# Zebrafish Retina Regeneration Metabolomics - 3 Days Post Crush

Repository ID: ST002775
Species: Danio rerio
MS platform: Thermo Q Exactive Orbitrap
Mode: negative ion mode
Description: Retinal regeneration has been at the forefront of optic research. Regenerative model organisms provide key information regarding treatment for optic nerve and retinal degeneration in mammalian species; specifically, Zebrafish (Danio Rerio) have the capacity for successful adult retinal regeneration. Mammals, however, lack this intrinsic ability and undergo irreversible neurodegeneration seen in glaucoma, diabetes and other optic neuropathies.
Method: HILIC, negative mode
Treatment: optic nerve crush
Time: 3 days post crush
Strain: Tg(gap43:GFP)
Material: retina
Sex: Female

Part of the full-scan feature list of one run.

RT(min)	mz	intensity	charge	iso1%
6.89	125.899	2.4e4	-	-
6.90	363.094	7.9e4	-	-
6.90	317.942	6.7e4	-	-
6.90	174.088	5.9e4	-	-
6.90	209.030	4.2e4	-	-
6.90	165.055	3.5e4	-	-
6.90	336.936	3.1e4	-	-
6.90	116.021	3.1e4	-	-
6.90	314.874	2.9e4	-	-
6.92	234.929	1.5e5	-	-
6.92	348.876	6.3e4	-	-
6.92	311.957	4.3e4	-	-
6.92	158.090	3.3e4	-	-
6.92	408.871	3.3e4	-	-
6.92	300.913	3.1e4	-	-
6.92	316.928	2.9e4	-	-
6.92	255.961	2.7e4	-	-
6.94	110.984	1.0e5	-	-
6.94	117.932	4.7e4	-	-
6.94	294.180	4.2e4	-	-
6.94	155.004	4.0e4	-	-
6.95	99.925	1.3e5	-	-
6.95	270.899	6.0e4	-	-
6.95	172.961	5.1e4	-	-
6.95	347.879	3.3e4	-	-
6.95	149.944	3.2e4	-	-
6.95	312.954	3.1e4	-	-
6.95	326.952	3.0e4	-	-
6.97	99.008	8.8e4	-	-
6.97	353.858	6.5e4	-	-
6.97	252.979	3.7e4	-	-
6.97	91.003	3.1e4	-	-
6.99	391.909	1.5e5	-	-
6.99	446.849	9.9e4	-	-
6.99	258.974	8.7e4	-	-
6.99	337.949	5.7e4	-	-
6.99	506.816	4.5e4	-	-
6.99	173.004	4.0e4	-	-
6.99	69.008	3.9e4	-	-
6.99	188.962	3.1e4	-	-
6.99	177.040	3.0e4	-	-
7.01	372.921	4.8e4	-	-
7.01	135.019	3.1e4	-	-
7.01	159.893	3.0e4	-	-
7.02	310.957	2.4e5	-	-
7.02	172.961	5.0e4	-	-
7.02	183.102	3.0e4	-	-
7.02	260.974	2.7e4	-	-
7.06	287.912	2.0e5	-	-
7.06	309.103	6.0e4	-	-
7.06	310.893	3.9e4	-	-
7.06	163.039	3.7e4	-	-
7.06	172.105	3.1e4	-	-
7.08	99.008	8.1e4	-	-
7.08	426.789	4.6e4	-	-
7.08	258.978	3.3e4	-	-
7.08	424.857	3.0e4	-	-
7.08	195.910	2.4e4	-	-
7.09	346.057	1.1e5	-	-
7.09	373.866	8.1e4	-	-
7.09	352.930	3.5e4	-	-
7.09	193.035	3.3e4	-	-
7.09	474.909	3.1e4	-	-
7.09	156.894	2.9e4	-	-
7.09	374.864	2.7e4	-	-
7.09	449.824	2.4e4	-	-
7.11	293.946	1.9e5	-	-
7.11	172.953	5.1e4	-	-
7.11	473.284	2.6e4	-	-
7.13	294.943	1.4e5	-	-
7.13	289.909	8.0e4	-	-
7.13	232.919	5.3e4	-	-
7.13	197.903	3.9e4	-	-
7.13	430.870	3.5e4	-	-
7.15	369.872	8.0e4	-	-
7.15	204.059	6.9e4	-	-
7.15	442.868	5.3e4	-	-
7.15	450.844	5.1e4	-	-
7.15	288.917	3.5e4	-	-
7.15	179.056	3.0e4	-	-
7.15	209.004	2.5e4	-	-
7.16	99.925	1.3e5	-	-
7.16	128.034	9.8e4	-	-
7.16	427.842	5.7e4	-	-
7.16	394.906	5.6e4	-	-
7.16	134.046	3.5e4	-	-
7.16	318.849	3.0e4	-	-
7.16	490.874	2.7e4	-	-
7.16	234.983	2.4e4	-	-
7.18	349.864	1.2e5	-	-
7.18	119.036	3.3e4	-	-
7.20	132.953	7.7e4	-	-
7.20	136.040	3.3e4	-	-
7.20	336.936	3.2e4	-	-
7.20	306.077	2.5e4	-	-
7.22	508.814	1.7e5	-	-
7.22	313.899	1.2e5	-	-
7.22	136.936	6.6e4	-	-
7.22	539.140	3.8e4	-	-
7.22	91.003	3.2e4	-	-
7.22	240.969	3.1e4	-	-
7.23	371.900	1.0e5	-	-
7.23	171.006	8.7e4	-	-
7.23	295.888	4.9e4	-	-
7.23	354.856	3.5e4	-	-
7.23	367.887	2.4e4	-	-
7.25	172.953	5.5e4	-	-
7.25	135.019	3.6e4	-	-
7.25	128.004	3.0e4	-	-
7.25	105.045	2.8e4	-	-
7.27	174.962	1.3e5	-	-
7.27	347.041	4.4e4	-	-
7.27	390.915	4.0e4	-	-
7.29	448.826	4.2e4	-	-
7.29	435.947	3.8e4	-	-
7.29	247.171	3.2e4	-	-
7.29	236.980	2.8e4	-	-
7.29	154.058	2.8e4	-	-
7.29	135.103	2.6e4	-	-
7.30	372.874	5.9e4	-	-
7.30	232.931	4.7e4	-	-
7.30	176.895	4.3e4	-	-
7.30	336.911	3.9e4	-	-
7.30	132.066	3.8e4	-	-
7.30	118.969	2.7e4	-	-
7.30	116.021	2.4e4	-	-
7.32	150.067	5.8e4	-	-
7.32	133.040	3.7e4	-	-
7.32	534.822	3.6e4	-	-
7.32	87.019	3.4e4	-	-
7.32	211.919	3.1e4	-	-
7.32	347.879	3.1e4	-	-
7.32	468.838	2.9e4	-	-
7.34	202.119	3.6e4	-	-
7.34	78.918	3.5e4	-	-
7.36	233.929	3.5e4	-	-
7.36	143.991	2.7e4	-	-
7.37	212.929	7.7e4	-	-
7.37	550.770	3.4e4	-	-
7.37	408.871	3.4e4	-	-
7.37	294.950	3.2e4	-	-
7.37	255.961	3.1e4	-	-
7.37	160.943	2.3e4	-	-
7.39	101.980	3.1e4	-	-
7.41	275.881	6.0e4	-	-
7.41	232.920	5.8e4	-	-
7.41	324.936	3.8e4	-	-
7.41	219.007	3.6e4	-	-
7.41	268.943	3.0e4	-	-
7.43	119.036	3.4e4	-	-
7.43	254.882	3.0e4	-	-
7.43	234.984	2.8e4	-	-
7.43	469.887	2.7e4	-	-
7.44	132.953	6.5e4	-	-
7.44	300.913	3.2e4	-	-
7.44	134.046	2.9e4	-	-
7.44	205.160	2.8e4	-	-
7.44	107.044	2.8e4	-	-
7.46	225.062	3.2e4	-	-
7.46	142.040	2.8e4	-	-
7.46	175.024	2.8e4	-	-
7.48	173.004	3.3e4	-	-
7.50	270.889	1.4e5	-	-
7.50	172.961	4.0e4	-	-
7.50	312.954	3.4e4	-	-
7.50	171.029	2.8e4	-	-
7.51	191.092	3.4e4	-	-
7.53	146.035	2.9e4	-	-
7.55	229.012	4.2e4	-	-
7.55	263.940	2.9e4	-	-
7.55	288.917	2.9e4	-	-
7.57	135.029	2.0e5	-	-
7.57	214.859	1.8e5	-	-
7.57	362.052	9.7e4	-	-
7.57	132.953	9.6e4	-	-
7.57	175.946	7.0e4	-	-
7.57	198.983	5.0e4	-	-
7.57	315.849	4.6e4	-	-
7.57	176.943	4.5e4	-	-
7.57	177.903	4.0e4	-	-
7.57	294.951	2.9e4	-	-
7.58	270.926	2.3e5	-	-
7.58	238.901	1.9e5	-	-
7.58	234.914	1.3e5	-	-
7.58	351.869	1.2e5	-	-
7.58	78.958	1.1e5	-	-
7.58	255.881	1.0e5	-	-
7.58	282.949	9.4e4	-	-
7.58	218.852	9.0e4	-	-
7.58	330.902	7.6e4	-	-
7.58	333.859	6.5e4	-	-
7.58	318.849	6.2e4	-	-
7.58	221.030	5.3e4	-	-
7.58	312.850	5.0e4	-	-
7.58	183.934	5.0e4	-	-
7.58	214.968	4.8e4	-	-
7.58	270.935	4.7e4	-	-
7.58	316.848	4.7e4	-	-
7.58	429.847	4.5e4	-	-
7.58	232.931	4.5e4	-	-
7.58	302.052	4.2e4	-	-
7.58	155.004	3.9e4	-	-
7.58	88.987	3.1e4	-	-
7.58	88.003	2.8e4	-	-
7.58	159.893	2.8e4	-	-
7.58	157.061	2.5e4	-	-
7.60	268.902	1.2e5	-	-
7.60	312.892	5.6e4	-	-
7.60	264.161	3.9e4	-	-
7.60	165.055	3.5e4	-	-
7.60	253.924	3.5e4	-	-
7.60	193.911	3.5e4	-	-
7.62	232.920	4.9e4	-	-
7.62	426.844	4.4e4	-	-
7.62	332.851	4.3e4	-	-
7.62	125.024	3.6e4	-	-
7.62	330.893	3.2e4	-	-
7.62	124.039	3.0e4	-	-
7.62	163.039	2.8e4	-	-
7.62	127.003	2.4e4	-	-
7.64	194.946	4.6e4	-	-
7.64	352.930	3.1e4	-	-
7.64	221.182	2.8e4	-	-
7.64	105.045	2.7e4	-	-
7.65	268.943	2.9e4	-	-
7.67	328.028	1.9e5	-	-
7.67	334.874	1.3e5	-	-
7.67	412.851	5.1e4	-	-
7.67	274.907	5.1e4	-	-
7.67	236.918	3.3e4	-	-
7.69	314.932	5.2e4	-	-
7.69	172.953	5.2e4	-	-
7.69	130.058	3.6e4	-	-
7.69	335.939	3.2e4	-	-
7.69	448.826	3.0e4	-	-
7.71	196.910	1.4e5	-	-
7.71	373.898	3.6e4	-	-
7.71	186.158	2.9e4	-	-
7.71	473.284	2.8e4	-	-
7.71	288.917	2.4e4	-	-
7.72	428.839	1.8e5	-	-
7.74	196.904	1.6e5	-	-
7.74	155.946	7.3e4	-	-
7.74	290.906	5.9e4	-	-
7.74	340.968	3.5e4	-	-
7.74	179.997	2.8e4	-	-
7.74	234.984	2.7e4	-	-
7.76	216.928	1.2e5	-	-
7.76	289.034	3.1e4	-	-
7.77	278.931	4.7e4	-	-
7.77	173.009	3.2e4	-	-
7.77	130.014	2.8e4	-	-
7.77	191.092	2.8e4	-	-
7.77	328.960	2.7e4	-	-
7.79	352.884	4.9e4	-	-
7.79	172.961	4.4e4	-	-
7.79	116.941	2.8e4	-	-
7.81	233.979	1.7e5	-	-
7.81	295.912	8.4e4	-	-
7.81	282.958	4.3e4	-	-
7.81	232.931	4.2e4	-	-
7.81	394.895	3.6e4	-	-
7.81	310.912	3.0e4	-	-
7.81	116.982	2.9e4	-	-
7.81	134.046	2.8e4	-	-
7.83	132.953	6.8e4	-	-
7.83	260.976	6.2e4	-	-
7.83	429.838	6.0e4	-	-
7.83	334.928	3.8e4	-	-
7.84	99.008	9.0e4	-	-
7.84	356.910	4.4e4	-	-
7.84	298.932	4.3e4	-	-
7.84	157.061	3.7e4	-	-
7.84	88.003	2.8e4	-	-
7.86	175.024	2.4e4	-	-
7.88	416.877	4.2e4	-	-
7.88	473.284	3.7e4	-	-
7.88	164.956	2.9e4	-	-
7.88	192.955	2.9e4	-	-
7.88	313.907	2.6e4	-	-
7.90	144.074	2.9e4	-	-
7.91	259.972	6.9e4	-	-
7.91	197.154	5.0e4	-	-
7.91	159.893	3.2e4	-	-
7.91	136.040	3.1e4	-	-
7.91	354.856	2.7e4	-	-
7.93	194.910	4.9e4	-	-
7.93	435.948	3.0e4	-	-
7.93	179.124	2.5e4	-	-
7.95	324.936	4.0e4	-	-
7.95	459.046	4.0e4	-	-
7.95	146.053	3.5e4	-	-
7.97	246.959	8.4e4	-	-
7.97	199.097	3.6e4	-	-
7.97	143.034	3.6e4	-	-
7.97	191.092	3.1e4	-	-
7.97	160.051	2.7e4	-	-
7.97	269.213	2.7e4	-	-
7.97	193.911	2.6e4	-	-
7.98	99.925	1.2e5	-	-
7.98	274.888	6.0e4	-	-
7.98	127.049	3.6e4	-	-
7.98	172.106	3.0e4	-	-
7.98	135.018	2.7e4	-	-
7.98	202.120	2.6e4	-	-
7.98	171.027	2.6e4	-	-
8.00	149.060	3.1e4	-	-
8.00	213.015	3.1e4	-	-
8.02	165.040	2.4e5	-	-
8.02	254.962	1.7e5	-	-
8.02	212.910	6.0e4	-	-
8.02	221.182	3.2e4	-	-
8.04	406.006	7.2e4	-	-
8.04	233.983	4.3e4	-	-
8.04	125.024	3.8e4	-	-
8.04	172.961	3.6e4	-	-
8.04	232.931	3.2e4	-	-
8.04	179.056	3.1e4	-	-
8.05	99.008	7.1e4	-	-
8.05	170.090	4.3e4	-	-
8.05	426.789	3.3e4	-	-
8.05	128.004	2.8e4	-	-
8.07	213.908	9.5e4	-	-
8.07	141.055	4.6e4	-	-
8.07	294.951	3.5e4	-	-
8.07	241.060	2.5e4	-	-
8.09	211.919	4.4e4	-	-
8.09	88.039	3.4e4	-	-
8.09	164.956	2.8e4	-	-
8.09	513.839	2.5e4	-	-
8.09	119.036	2.5e4	-	-
8.11	271.002	7.6e4	-	-
8.11	153.030	3.3e4	-	-
8.11	408.871	3.0e4	-	-
8.11	394.841	3.0e4	-	-
8.12	232.931	3.4e4	-	-
8.12	91.003	3.3e4	-	-
8.14	194.111	4.4e4	-	-
8.14	78.918	2.9e4	-	-
8.16	254.962	1.8e5	-	-
8.19	172.961	4.0e4	-	-
8.19	155.004	3.4e4	-	-
8.19	311.957	3.0e4	-	-
8.19	179.997	2.9e4	-	-
8.19	270.927	2.7e4	-	-
8.19	276.941	2.5e4	-	-
8.21	132.953	7.4e4	-	-
8.21	231.979	6.5e4	-	-
8.21	337.949	3.7e4	-	-
8.21	251.149	3.4e4	-	-
8.21	132.066	3.3e4	-	-
8.21	130.095	3.0e4	-	-
8.21	392.852	2.3e4	-	-
8.23	448.901	2.7e4	-	-
8.25	99.925	1.2e5	-	-
8.25	130.014	3.1e4	-	-
8.26	195.051	1.9e5	-	-
8.26	314.932	5.3e4	-	-
8.26	252.885	2.6e4	-	-
8.26	116.021	2.2e4	-	-
8.28	99.008	8.0e4	-	-
8.30	90.009	4.7e4	-	-
8.30	216.013	3.3e4	-	-
8.30	174.934	3.2e4	-	-
8.30	128.004	2.8e4	-	-
8.30	258.978	2.8e4	-	-
8.30	288.917	2.4e4	-	-
8.32	191.019	1.9e5	-	-
8.32	237.953	4.1e4	-	-
8.32	80.916	3.1e4	-	-
8.33	436.859	3.4e4	-	-
8.33	158.090	3.3e4	-	-
8.33	177.903	3.0e4	-	-
8.33	124.039	2.6e4	-	-
8.33	222.015	2.6e4	-	-
8.35	99.008	7.2e4	-	-
8.35	163.024	6.4e4	-	-
8.35	241.060	4.3e4	-	-
8.35	154.058	3.2e4	-	-
8.35	197.903	3.1e4	-	-
8.37	159.893	4.0e4	-	-
8.37	144.020	2.7e4	-	-
8.37	410.828	2.6e4	-	-
8.39	118.969	3.1e4	-	-
8.40	233.983	2.8e4	-	-
8.42	135.056	3.0e4	-	-
8.42	474.909	2.7e4	-	-
8.44	99.008	6.9e4	-	-
8.44	172.961	3.9e4	-	-
8.44	332.851	2.9e4	-	-
8.44	193.911	2.5e4	-	-
8.46	135.019	3.7e4	-	-
8.46	232.931	3.5e4	-	-
8.46	374.950	3.2e4	-	-
8.46	257.961	2.7e4	-	-
8.46	116.982	2.5e4	-	-
8.47	295.921	3.7e4	-	-
8.47	164.895	3.1e4	-	-
8.47	173.004	2.9e4	-	-
8.49	404.105	8.4e4	-	-
